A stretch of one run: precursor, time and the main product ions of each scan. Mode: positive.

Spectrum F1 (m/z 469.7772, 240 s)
133.083	100
89.059	72
425.214	31
240.109	30
447.249	24

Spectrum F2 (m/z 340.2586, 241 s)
100.111	100
182.152	90
210.148	49
209.163	39
213.176	31
141.113	29
227.174	28
199.180	22
326.279	18
111.042	14
183.156	12
226.190	12
83.085	9
110.059	8

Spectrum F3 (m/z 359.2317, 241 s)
359.231	100
350.226	60
341.222	29
350.729	25
237.142	19
341.724	14
332.216	12
332.718	9
228.136	7
351.229	6
166.161	4
323.708	4
323.212	4
287.193	3

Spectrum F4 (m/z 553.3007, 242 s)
553.301	100
133.085	92
89.059	44
177.111	19
145.084	14
550.788	10
134.088	9
178.112	9
87.044	9
550.286	8
101.061	6
239.149	6
80.055	6
409.205	5

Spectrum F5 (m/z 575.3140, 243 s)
575.315	100
572.304	9
572.809	7
573.306	3
89.058	2
525.288	2
481.263	2
437.238	2
493.258	2
537.294	1
133.083	1
393.209	1
573.810	1
569.312	1

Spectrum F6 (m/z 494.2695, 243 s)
494.270	100
133.085	6
177.110	3
491.262	3
89.059	3

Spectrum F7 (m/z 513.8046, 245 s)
89.060	100
177.108	91
133.085	69
144.075	39
277.095	31
218.097	25
233.072	24

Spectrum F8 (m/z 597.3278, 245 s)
597.326	100
594.319	10
594.818	5
595.318	3
525.289	2
481.258	2
89.059	1
133.083	1
537.292	1
569.318	1
437.229	1
393.210	1
493.262	1
482.267	1

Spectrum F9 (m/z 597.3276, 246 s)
597.328	100
133.084	6
594.823	6
594.317	5
177.111	4
89.059	2
569.310	2
525.286	2
595.331	2
481.277	1
189.043	1
393.204	1

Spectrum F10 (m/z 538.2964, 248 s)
538.296	100
89.058	5
535.788	5
535.295	4
264.940	4
133.086	3

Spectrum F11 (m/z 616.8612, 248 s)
540.008	100
133.084	37
477.992	30
558.014	27
89.059	27
475.994	21
455.992	19
393.972	18
413.978	18
177.110	13
415.971	10
331.952	9
351.961	9
145.084	7

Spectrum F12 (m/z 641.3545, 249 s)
641.353	100
638.343	7
638.849	4
133.085	3
639.342	2
89.058	2
525.286	2
569.322	2
177.110	2
481.259	1
602.023	1
482.261	1
305.156	1
437.234	1

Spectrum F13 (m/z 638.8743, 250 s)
89.058	100
133.084	91
602.024	38
177.110	32
101.058	17
569.319	14
145.084	14
481.258	12
87.042	11
155.097	11
570.326	9
239.145	9
124.081	8
127.072	8

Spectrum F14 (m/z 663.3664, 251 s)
663.366	100
660.361	6
660.860	5
133.084	3
89.059	3
661.358	3
481.259	2
569.316	2
393.209	2
493.258	2
437.238	1
525.288	1
177.110	1
581.317	1

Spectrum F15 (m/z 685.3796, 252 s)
685.380	100
682.371	6
682.873	5
133.085	3
683.373	2
525.283	2
569.314	2
481.261	2
613.343	1
89.059	1
177.111	1
657.359	1
437.237	1
622.030	1

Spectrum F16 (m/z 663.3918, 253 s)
133.085	100
89.059	72
177.111	33
87.043	16
145.084	15
221.136	14
134.087	14
131.068	11
124.078	10
102.066	8
622.032	6
175.095	5
660.856	5
283.171	5

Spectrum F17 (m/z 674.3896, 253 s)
133.084	100
89.059	67
525.293	45
177.109	39
569.311	38
481.261	33
613.348	27
625.335	25
437.237	21
581.309	21
526.287	16
669.360	16
657.365	15
305.157	15

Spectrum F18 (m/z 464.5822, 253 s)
462.914	100
277.097	80
189.043	52
251.077	43
449.232	35
133.086	32
243.095	31

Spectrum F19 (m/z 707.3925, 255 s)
707.393	100
704.394	6
133.085	4
704.879	4
644.003	3
705.389	2
89.058	2
569.316	2
645.011	2
177.109	1
657.355	1
581.311	1
393.211	1
705.872	1

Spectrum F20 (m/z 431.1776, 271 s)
431.178	100
124.936	13
287.062	11
185.113	4
425.160	1
288.065	1
429.158	1

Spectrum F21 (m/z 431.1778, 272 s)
431.178	100
124.936	14
287.062	13
185.113	5
288.065	2
375.110	1
142.945	1

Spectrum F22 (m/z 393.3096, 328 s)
266.248	100
393.308	72
375.300	53
267.248	26
376.304	22
231.206	16
305.220	11
182.153	10
357.292	9
95.085	8
268.255	7
123.115	6
232.219	5
109.096	5

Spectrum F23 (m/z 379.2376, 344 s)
105.032	100
122.059	30
137.131	26
258.183	19
154.157	18
379.237	14
134.058	8
106.036	8
95.085	8
81.069	4

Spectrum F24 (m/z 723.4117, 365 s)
723.415	100
137.130	39
154.159	39
258.182	33
448.224	32
602.359	23
466.238	21
284.163	18
300.205	16
105.031	15
302.177	13
422.241	13
405.220	12
148.038	11

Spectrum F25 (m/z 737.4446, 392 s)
737.445	100
307.261	24
734.436	8
133.084	5
308.263	4
735.436	4
719.763	4

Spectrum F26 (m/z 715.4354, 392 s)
715.434	100
307.262	22
133.084	9
89.059	7
712.425	6
712.913	5
690.408	4
245.221	4
713.422	4

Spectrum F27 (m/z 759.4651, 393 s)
759.461	100
307.262	22
133.084	8
177.108	5
756.458	5
756.954	4
308.269	3
693.424	2
605.319	2
89.059	2
95.085	2
757.457	2
245.224	2
87.042	2

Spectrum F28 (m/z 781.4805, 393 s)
781.473	100
307.263	27
133.084	11
308.264	7
778.466	6
89.059	4
778.969	4
715.433	3
95.082	3
177.110	3
245.225	2
778.801	2
716.425	2
107.085	2

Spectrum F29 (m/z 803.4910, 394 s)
803.487	100
307.262	22
800.482	8
800.982	8
133.082	5
89.058	4
308.264	3
737.947	3
801.484	3
87.042	3
737.459	2
175.095	2
801.983	2

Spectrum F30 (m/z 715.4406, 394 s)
715.435	100
307.261	26
133.084	6
308.264	5
712.939	5
177.110	5
712.432	5
89.057	3
309.273	2
87.044	2
497.253	2
245.223	2
649.888	2

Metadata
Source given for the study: Marine Sediment
Instrument: impact
Sample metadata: method: C18 RP-UHPLC, positive mode, Bruker maXis Impact; extract: 50% methanol; material: marine reef sediment
Data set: SEED Sediment Samples Dec 2018
Keywords: Marine Sediment, Reef, Soil
Accession: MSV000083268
